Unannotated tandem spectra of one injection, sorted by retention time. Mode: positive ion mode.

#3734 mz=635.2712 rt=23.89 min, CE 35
617.183 100
589.280 20
618.247 17
607.133 17
472.225 10
590.346 8
454.271 6
608.143 5
498.149 4
480.195 4
470.043 4
599.194 3
473.238 2
444.187 2

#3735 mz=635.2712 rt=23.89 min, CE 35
617.235 100
589.274 33
607.210 32
472.177 19
618.228 17
454.234 8
498.172 7
590.280 7
608.222 7
470.141 6
480.195 5
473.314 3
599.220 3
444.237 3

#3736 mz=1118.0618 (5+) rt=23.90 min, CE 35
1356.427 100
1084.318 53
1331.366 38
1372.333 32
1335.191 30
1369.065 29
1105.336 27
1368.290 26
1360.720 26
1278.680 21
1372.982 20
1364.462 20
1352.402 19
1327.791 19

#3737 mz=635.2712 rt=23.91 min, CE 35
619.262 100
618.187 55
591.278 34
609.151 25
590.295 18
608.209 17
473.233 13
474.313 10
472.267 8
455.263 6
456.278 6
482.222 5
500.248 4
499.173 4

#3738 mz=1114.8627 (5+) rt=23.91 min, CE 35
1352.799 100
1352.114 71
1368.637 54
1364.875 41
1279.116 38
1081.415 38
1080.763 34
1348.067 34
1330.250 30
1363.945 29
1356.092 28
1331.921 27
1327.969 27
1356.777 27

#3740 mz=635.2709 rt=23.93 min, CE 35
617.263 100
589.207 21
618.221 15
607.168 15
472.231 8
590.268 7
454.269 5
498.187 5
608.202 4
470.054 4
480.194 3
599.254 3
471.551 2
473.210 2

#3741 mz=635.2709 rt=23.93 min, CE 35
617.201 100
618.239 47
589.301 36
607.182 36
472.211 22
590.286 18
608.183 14
454.244 10
498.141 8
473.261 8
470.091 7
480.288 6
455.226 5
444.230 3

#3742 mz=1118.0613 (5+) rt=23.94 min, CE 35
1356.448 100
1331.836 38
1360.715 35
1369.039 33
1372.607 31
1084.409 30
1368.143 23
1352.323 23
1335.924 19
1334.481 18
1105.251 16
1100.194 16
1317.126 15
1095.126 14

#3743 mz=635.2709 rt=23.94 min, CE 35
619.193 100
618.176 51
591.271 34
609.217 24
608.211 16
590.271 14
473.262 12
474.235 10
472.265 9
455.270 6
500.226 6
456.232 5
481.319 4
499.220 4

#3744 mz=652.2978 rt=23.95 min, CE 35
634.197 100
633.588 17
624.201 16
635.259 12
615.945 11
606.396 9
404.227 8
505.321 8
620.104 7
386.285 6
273.313 6
471.086 5
454.349 5
514.988 4

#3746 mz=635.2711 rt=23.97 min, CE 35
617.255 100
589.247 20
618.216 18
607.168 17
472.230 9
590.341 7
608.267 5
498.143 4
470.107 4
454.365 4
480.171 3
473.311 2
599.258 2
471.463 2

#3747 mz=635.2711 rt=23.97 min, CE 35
617.233 100
618.224 41
607.243 37
589.246 35
472.259 21
590.288 18
608.189 14
454.273 9
498.185 9
473.328 6
470.143 6
480.182 6
455.279 4
471.361 4

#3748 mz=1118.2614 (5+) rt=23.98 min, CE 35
1356.476 100
1372.611 42
1084.242 33
1369.175 29
1279.059 27
1105.388 26
1360.359 23
1100.165 21
1375.325 20
1324.508 20
1332.190 20
1331.446 19
1334.995 17
1089.252 16

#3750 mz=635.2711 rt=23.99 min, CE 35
619.215 100
618.197 49
591.310 33
609.273 26
608.256 17
590.292 13
473.192 12
474.251 10
472.241 7
456.224 5
455.164 5
601.271 5
499.273 5
500.175 5

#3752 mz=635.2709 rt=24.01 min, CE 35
617.242 100
589.288 20
618.250 18
607.160 18
472.091 11
590.293 7
608.206 6
454.245 5
470.239 4
498.094 4
480.198 4
599.259 2
473.262 2
444.201 2

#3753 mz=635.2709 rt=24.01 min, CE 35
617.218 100
607.203 35
589.251 34
618.226 27
472.148 21
590.343 11
608.177 10
454.321 9
498.205 8
480.204 5
470.115 5
473.178 5
599.206 3
398.219 3

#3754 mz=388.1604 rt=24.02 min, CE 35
334.919 100
230.964 70
213.077 32
249.051 22
352.985 17
127.005 12
317.109 11
248.235 10
189.141 7
266.097 5
352.040 5
145.140 3
369.428 2
201.244 2

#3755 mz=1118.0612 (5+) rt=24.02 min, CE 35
1356.498 100
1372.729 30
1368.519 27
1360.872 26
1335.612 25
1084.282 24
1331.558 23
1105.229 21
1334.763 21
1355.495 16
1352.397 16
1100.226 15
1351.623 15
1359.909 14

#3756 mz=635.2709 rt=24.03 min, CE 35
619.292 100
618.514 33
591.306 32
609.173 26
608.088 12
473.230 10
474.233 10
590.392 10
617.647 10
472.323 7
456.267 7
500.232 6
455.235 5
482.202 4

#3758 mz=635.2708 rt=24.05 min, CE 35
617.241 100
618.191 20
589.240 20
607.182 15
590.307 8
472.287 7
454.229 6
608.231 4
480.182 4
470.097 4
498.099 4
471.653 3
599.324 2
473.321 2

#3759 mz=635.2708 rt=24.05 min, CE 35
617.232 100
607.233 34
589.227 34
618.216 28
472.235 17
590.287 11
454.261 9
608.309 8
498.174 8
480.253 6
470.177 5
473.219 5
599.281 3
471.417 3

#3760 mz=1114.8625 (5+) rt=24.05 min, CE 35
1352.502 100
1364.445 52
1327.665 42
1081.162 42
1368.861 37
1356.524 35
1331.357 35
1360.241 31
1368.124 27
1365.185 25
1348.102 25
1330.318 25
1351.749 23
1279.172 22

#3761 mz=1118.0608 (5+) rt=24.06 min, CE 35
1356.490 100
1372.558 39
1360.540 36
1331.395 30
1084.298 25
1368.357 21
1335.174 18
1352.486 18
1100.327 16
1369.305 16
1351.660 15
1335.991 14
1324.040 13
1104.969 13

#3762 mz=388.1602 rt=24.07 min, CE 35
334.971 100
231.073 62
248.916 30
213.117 25
353.004 18
127.086 15
317.119 13
248.138 7
352.217 7
189.126 7
370.176 6
266.020 5
369.168 4
371.226 4

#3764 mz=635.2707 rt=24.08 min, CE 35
617.221 100
618.226 18
589.293 18
607.182 15
472.227 8
590.376 7
608.189 5
470.186 4
498.188 4
454.251 3
480.185 3
473.207 2
599.282 2
398.223 2

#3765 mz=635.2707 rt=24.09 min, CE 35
617.134 100
589.290 30
607.223 30
618.213 26
472.270 18
454.193 9
590.278 9
608.241 7
498.185 7
470.160 5
480.197 5
473.221 4
599.297 3
444.236 3

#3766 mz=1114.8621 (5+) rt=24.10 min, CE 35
1352.558 100
1081.154 44
1330.556 34
1327.741 32
1364.562 29
1348.204 27
1278.823 26
1368.802 25
1356.156 24
1332.076 22
1368.083 20
1365.223 19
1360.367 19
1096.905 18

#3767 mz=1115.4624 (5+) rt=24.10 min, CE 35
1352.528 100
1081.246 36
1368.729 35
1365.379 33
1332.119 30
1327.917 29
1353.523 26
1364.495 24
1356.590 19
1348.525 18
1357.322 18
1331.051 17
1095.251 17
1371.872 16

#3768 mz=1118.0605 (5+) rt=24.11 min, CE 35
1356.406 100
1368.713 46
1351.933 36
1372.156 34
1360.507 34
1084.437 33
1105.352 25
1372.885 24
1334.640 22
1335.435 21
1331.409 21
1327.745 19
1099.904 14
1098.424 14

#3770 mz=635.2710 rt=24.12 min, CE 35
617.241 100
618.231 22
589.218 18
607.164 14
472.228 8
590.269 6
454.185 5
608.284 4
498.148 4
480.227 4
470.201 3
473.199 2
455.225 2
471.150 2

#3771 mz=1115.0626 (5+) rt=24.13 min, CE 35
1352.233 100
1352.909 85
1368.623 65
1365.207 44
1081.380 43
1331.525 30
1356.895 30
1278.917 30
1095.147 30
1327.462 29
1364.394 28
1356.155 26
1348.337 26
1330.603 24

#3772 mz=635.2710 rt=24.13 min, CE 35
618.225 100
617.246 92
590.215 30
607.165 30
589.280 29
608.301 21
472.229 16
473.231 10
498.159 8
454.257 8
470.197 6
471.399 6
455.275 5
480.188 5

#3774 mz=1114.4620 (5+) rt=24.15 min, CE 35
1352.270 100
1278.845 55
1080.936 54
1331.609 42
1330.334 40
1356.308 39
1368.581 39
1364.838 38
1364.093 36
1347.870 30
1336.020 27
1327.611 25
1091.280 25
1096.774 25

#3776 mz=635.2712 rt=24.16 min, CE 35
617.261 100
589.223 20
618.228 19
607.216 13
472.079 9
590.286 7
608.337 4
498.204 4
454.244 4
480.154 3
470.155 3
473.316 2
398.284 2
606.573 2

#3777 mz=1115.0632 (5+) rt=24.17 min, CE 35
1352.764 100
1081.248 59
1365.082 46
1368.474 41
1351.874 38
1356.380 32
1348.241 31
1278.711 26
1327.904 25
1332.049 24
1331.395 21
1313.246 20
1330.456 19
1336.370 18

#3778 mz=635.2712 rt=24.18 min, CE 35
618.250 100
617.239 90
607.138 30
590.218 27
608.200 24
589.333 23
472.260 19
473.231 9
454.195 9
498.142 7
480.202 6
455.245 6
470.178 5
471.204 4

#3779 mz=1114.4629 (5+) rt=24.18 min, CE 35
1352.217 100
1368.381 44
1327.278 41
1080.943 39
1278.923 33
1364.651 30
1323.681 23
1330.716 21
1347.948 21
1094.912 19
1331.765 18
1355.946 18
1099.829 17
1320.547 16

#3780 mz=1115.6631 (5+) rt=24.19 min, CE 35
1352.857 100
1368.757 37
1365.031 32
1081.515 31
1356.726 29
1328.154 25
1348.176 24
1097.316 23
1331.131 22
1279.422 22
1332.101 15
1371.247 12
1365.857 12
1360.953 12

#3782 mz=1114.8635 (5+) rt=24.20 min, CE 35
1353.167 100
1352.339 84
1327.460 58
1081.122 55
1368.869 49
1331.752 46
1278.940 41
1365.308 41
1368.195 39
1369.508 35
1360.828 32
1348.454 31
1356.315 31
1323.605 30

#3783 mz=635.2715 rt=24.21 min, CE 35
617.221 100
607.224 30
589.263 27
472.192 11
454.164 6
470.174 5
498.234 4
480.198 4
398.203 3
599.265 2
444.287 2
571.307 1
426.228 1
452.279 1

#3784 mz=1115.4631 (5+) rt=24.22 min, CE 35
1352.546 100
1364.903 65
1369.088 55
1353.260 49
1081.712 37
1278.977 35
1357.032 35
1097.272 35
1081.109 34
1331.967 33
1328.338 33
1327.385 29
1351.755 29
1348.042 22

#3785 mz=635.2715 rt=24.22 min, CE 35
618.382 100
608.217 40
617.495 33
590.379 25
607.249 13
473.205 11
589.442 8
455.257 7
472.121 7
481.167 4
498.243 4
471.263 4
454.275 4
600.322 3

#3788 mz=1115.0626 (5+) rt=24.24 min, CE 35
1352.936 100
1081.353 47
1368.430 37
1365.265 35
1356.465 32
1330.977 30
1327.782 27
1351.909 26
1328.605 24
1364.539 24
1332.717 24
1348.440 22
1279.588 21
1357.281 20

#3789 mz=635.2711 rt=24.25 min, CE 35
617.242 100
607.215 56
589.306 28
472.232 12
454.262 6
480.160 5
498.083 5
470.125 3
398.171 3
599.235 3
444.318 2
452.244 1
571.293 1
426.260 1

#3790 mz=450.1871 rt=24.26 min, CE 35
432.097 100
311.036 71
303.135 63
309.044 27
321.019 24
182.179 6
285.186 5
164.127 5
180.188 3
414.211 3
146.109 1
130.052 1

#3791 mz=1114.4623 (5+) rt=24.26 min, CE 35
1352.202 100
1356.327 43
1331.572 42
1368.243 37
1080.956 37
1364.779 33
1330.424 31
1327.402 31
1081.906 27
1323.557 23
1363.779 22
1335.597 20
1278.954 18
1094.862 18

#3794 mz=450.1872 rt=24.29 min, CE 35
311.063 100
432.101 78
303.126 72
309.054 35
321.077 24
182.169 6
164.191 5
285.174 4
180.072 3
433.110 2
414.013 2
293.240 1
130.131 1
415.033 1

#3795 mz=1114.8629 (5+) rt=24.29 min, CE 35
1352.491 100
1368.666 51
1081.252 50
1356.494 39
1364.981 38
1327.487 34
1279.149 31
1336.113 30
1330.695 30
1331.919 27
1347.773 26
1361.143 20
1097.085 19
1089.410 18

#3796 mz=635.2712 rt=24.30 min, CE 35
617.203 100
607.281 88
589.192 29
472.153 16
616.505 7
480.280 6
454.154 6
498.127 5
470.289 5
599.207 4
398.099 2
444.219 2
426.446 2
571.312 2

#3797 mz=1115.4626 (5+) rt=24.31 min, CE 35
1352.620 100
1368.729 27
1081.178 25
1356.507 21
1327.513 20
1331.328 17
1365.671 15
1332.209 15
1086.138 14
1361.102 14
1364.998 14
1357.235 14
1324.307 13
1348.060 13

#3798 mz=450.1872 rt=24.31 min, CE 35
433.192 100
304.217 65
312.069 62
311.086 34
310.132 34
303.158 31
322.167 24
308.988 18
321.058 11
182.208 7
165.099 6
164.144 5
286.170 5
285.330 5

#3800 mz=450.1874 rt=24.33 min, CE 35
311.075 100
303.091 78
432.101 69
309.014 32
321.011 26
182.083 6
164.139 5
433.110 5
285.188 4
180.087 3
414.264 2
304.238 2
312.057 2

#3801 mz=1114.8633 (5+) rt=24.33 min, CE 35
1352.658 100
1368.537 69
1356.563 63
1352.014 58
1081.036 55
1327.687 50
1365.160 46
1331.936 45
1278.781 38
1364.316 35
1330.789 24
1097.210 24
1347.856 23
1082.162 20

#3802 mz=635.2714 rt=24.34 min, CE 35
617.172 100
607.297 60
589.234 28
472.247 15
454.231 8
480.239 6
498.217 4
470.149 4
444.283 2
599.186 2
398.247 2
426.344 2
606.269 2
571.285 1

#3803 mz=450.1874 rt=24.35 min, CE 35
433.206 100
312.079 65
304.138 62
311.094 32
303.106 21
310.128 20
309.109 15
322.223 15
321.366 11
415.187 5
164.107 5
183.201 4
286.062 3
285.123 3

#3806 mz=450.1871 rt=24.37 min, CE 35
311.213 100
303.051 83
432.092 77
308.995 37
321.138 27
431.452 7
182.180 7
285.187 6
164.108 6
433.118 4
180.107 4
414.375 2
304.177 2
430.259 2

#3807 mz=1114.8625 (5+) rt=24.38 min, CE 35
1352.522 100
1081.104 39
1356.275 38
1327.419 34
1368.653 34
1365.351 21
1331.122 21
1364.721 20
1278.714 20
1347.661 19
1332.206 17
1323.490 16
1348.382 15
1312.856 15

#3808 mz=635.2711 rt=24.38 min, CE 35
617.223 100
607.293 42
589.225 26
472.140 12
454.216 6
480.203 5
498.170 4
470.138 4
599.264 3
398.184 2
444.182 2
235.254 1
426.264 1
468.307 1

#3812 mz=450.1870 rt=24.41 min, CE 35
310.999 100
432.056 91
303.085 77
309.030 34
321.060 26
433.096 9
285.149 6
164.155 6
182.135 5
304.129 5
312.076 4
180.123 4
430.452 3
414.153 2

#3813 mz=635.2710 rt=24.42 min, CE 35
617.216 100
607.198 18
589.212 15
472.170 8
454.145 4
480.221 3
470.082 3
498.197 3
599.346 2
398.132 2
444.283 2

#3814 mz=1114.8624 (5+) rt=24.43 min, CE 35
1352.024 100
1352.830 93
1368.418 90
1348.037 57
1081.371 52
1365.013 50
1356.549 47
1328.042 40
1331.182 37
1327.405 34
1364.009 32
1279.323 31
1331.918 26
1080.724 26

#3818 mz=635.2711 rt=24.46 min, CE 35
617.186 100
618.229 20
607.202 8
589.278 8
472.264 6
608.242 3
590.332 2
454.162 2
480.166 2
498.152 2
473.285 2
398.213 1

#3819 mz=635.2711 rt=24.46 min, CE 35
618.254 100
617.225 29
608.183 8
590.359 8
607.146 6
472.182 5
473.262 4
589.389 3
455.225 2
454.101 2
481.182 2
480.075 1
499.085 1

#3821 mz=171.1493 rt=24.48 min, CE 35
89.087 100
153.073 7
130.047 5

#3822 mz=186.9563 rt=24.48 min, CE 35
145.938 100
114.997 31
125.049 26
143.078 22
97.122 17
129.014 9
169.098 9
163.997 9
141.073 1
138.078 1
136.010 1
168.108 1

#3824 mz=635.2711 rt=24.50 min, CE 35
617.200 100
618.243 28
607.191 6
589.239 6
472.187 5
590.260 2
608.337 2
454.235 2
480.177 2
498.107 1
473.255 1

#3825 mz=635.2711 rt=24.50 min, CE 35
617.234 100
618.240 72
607.166 11
472.242 9
589.326 7
590.340 7
608.286 6
473.257 3
454.130 3
498.130 3
480.163 2
455.338 2
470.154 1
398.166 1

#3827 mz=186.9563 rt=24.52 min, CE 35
145.910 100
115.057 28
125.049 22
143.035 19
97.000 15
169.162 10
129.000 10
163.883 10
135.955 2
77.057 2
141.061 1
159.115 1

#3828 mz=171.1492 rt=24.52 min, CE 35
153.129 100
130.010 68
143.177 38
129.091 16
135.107 13
156.085 9
148.164 8
93.119 5
154.152 5
149.852 4
76.881 3
141.169 3
115.060 2
142.155 2

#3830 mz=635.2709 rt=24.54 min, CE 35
617.167 100
618.237 24
607.204 6
589.311 6
472.230 4
590.317 2
454.274 2
480.190 2
498.151 1
608.233 1
398.288 1

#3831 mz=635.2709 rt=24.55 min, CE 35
617.255 100
618.218 51
607.203 10
589.269 9
472.175 8
608.217 5
590.273 4
473.333 3
480.142 3
454.217 2
498.078 2
470.305 2
481.192 1
455.325 1

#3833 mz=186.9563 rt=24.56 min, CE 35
145.918 100
115.061 31
125.007 26
143.037 22
97.010 17
129.059 9
163.873 9
169.091 8
88.042 3
136.056 1
138.114 1
141.026 1

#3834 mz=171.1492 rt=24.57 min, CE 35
130.086 100
153.181 87
128.976 43
135.058 18
143.132 17
124.973 14
101.103 13
126.897 6
148.145 5
141.110 4
161.795 4
112.890 3
126.143 3
156.073 3

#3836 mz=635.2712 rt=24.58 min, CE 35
617.209 100
618.229 24
607.206 10
589.191 9
472.233 7
590.295 4
480.195 3
608.204 3
454.228 2
498.115 2
398.195 2
473.241 2
599.357 2
470.134 1

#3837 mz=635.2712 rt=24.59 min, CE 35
617.285 100
618.195 47
607.189 17
589.243 12
472.224 12
608.269 7
590.272 7
454.196 5
480.177 4
473.205 4
498.170 3
481.266 2
470.296 2
398.277 2

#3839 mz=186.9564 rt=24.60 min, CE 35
145.956 100
114.972 32
142.896 25
125.049 24
97.039 14
129.057 11
163.989 9
169.087 8
88.077 3
135.996 2
159.201 1
137.975 1

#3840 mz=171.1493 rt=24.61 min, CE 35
72.094 100
153.167 40
130.072 37
141.118 6
159.179 6
135.115 6
149.923 5
125.150 5
111.140 4
127.071 3
162.127 3
156.093 2
97.020 1
61.082 1

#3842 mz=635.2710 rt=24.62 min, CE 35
617.185 100
618.244 31
607.219 19
589.264 18
472.148 13
590.308 7
608.197 6
480.241 6
454.287 6
498.100 3
398.197 3
470.119 3
473.225 3
599.248 2

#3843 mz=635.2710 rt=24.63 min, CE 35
617.217 100
618.235 38
607.238 26
589.265 19
472.136 18
608.185 10
590.282 9
454.332 6
480.214 5
473.214 5
498.119 4
470.090 3
398.220 3
455.368 3

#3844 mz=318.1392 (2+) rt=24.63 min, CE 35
309.242 100
304.122 91
295.167 28
164.166 20
472.282 12
138.169 11
454.168 8
304.766 8
444.227 8
286.301 6
470.157 5
300.220 5
240.722 4
480.195 4

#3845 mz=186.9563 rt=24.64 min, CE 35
145.934 100
114.998 29
143.055 23
125.002 22
97.047 16
163.923 8
129.050 8
88.105 2
136.061 1
141.928 1

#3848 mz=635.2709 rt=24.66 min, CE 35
617.222 100
618.243 28
607.192 22
589.218 19
472.176 14
590.300 7
454.171 7
608.271 6
480.157 6
498.093 5
473.256 4
398.203 4
470.061 4
599.209 3

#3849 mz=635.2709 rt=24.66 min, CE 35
617.234 100
607.235 24
589.278 18
472.182 15
618.185 12
454.262 7
480.261 5
498.167 4
608.237 4
590.312 3
470.189 3
398.248 3
599.200 2
473.322 2

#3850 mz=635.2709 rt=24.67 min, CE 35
619.254 100
618.412 65
609.316 25
591.243 23
608.212 17
590.175 15
473.232 12
617.635 11
474.194 9
472.183 6
456.253 6
482.300 5
455.189 4
601.378 4

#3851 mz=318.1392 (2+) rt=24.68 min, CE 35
309.228 100
304.186 85
295.223 26
164.113 20
472.153 11
138.206 10
454.172 8
444.329 7
470.049 6
304.848 5
286.285 4
398.166 4
300.222 4
220.174 4

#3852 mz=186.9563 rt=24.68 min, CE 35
145.914 100
115.007 30
125.044 25
142.882 25
96.990 17
163.953 9
128.979 8
169.088 4
109.125 2
135.986 1
138.080 1
159.129 1

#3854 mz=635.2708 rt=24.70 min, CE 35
617.217 100
618.224 30
607.194 23
589.218 22
472.238 15
590.294 8
454.226 7
608.308 7
480.167 6
498.188 4
398.181 4
473.253 3
470.144 3
599.236 3

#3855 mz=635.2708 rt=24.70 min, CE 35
617.285 100
618.245 28
607.241 26
589.247 19
472.200 18
608.325 8
590.318 7
454.226 7
480.234 5
498.207 4
473.218 4
470.150 3
398.206 3
599.332 2

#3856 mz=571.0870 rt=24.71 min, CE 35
511.139 100
405.112 32
483.109 28
553.062 21
437.135 16
525.089 9
419.191 7
529.123 5
543.135 5
512.086 5
286.991 4
377.074 3
493.132 3
554.168 2

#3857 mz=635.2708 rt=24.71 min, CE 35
619.215 100
618.515 35
609.289 25
591.385 25
474.184 12
473.223 10
617.761 9
590.436 9
608.229 9
472.264 7
482.254 5
456.244 4
455.264 4
601.395 4

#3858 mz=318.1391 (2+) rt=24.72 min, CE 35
304.207 100
309.236 92
295.255 23
164.071 19
138.140 11
472.183 10
444.271 7
454.207 7
470.061 7
304.834 5
300.202 5
468.304 4
480.138 4
240.604 3

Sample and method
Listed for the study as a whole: Physcomitrium patens, blank sample
Acquired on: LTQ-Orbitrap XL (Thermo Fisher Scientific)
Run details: strain: Gransden; organism: Physcomitrium patens; tissue: gametophore; treatment: control
Data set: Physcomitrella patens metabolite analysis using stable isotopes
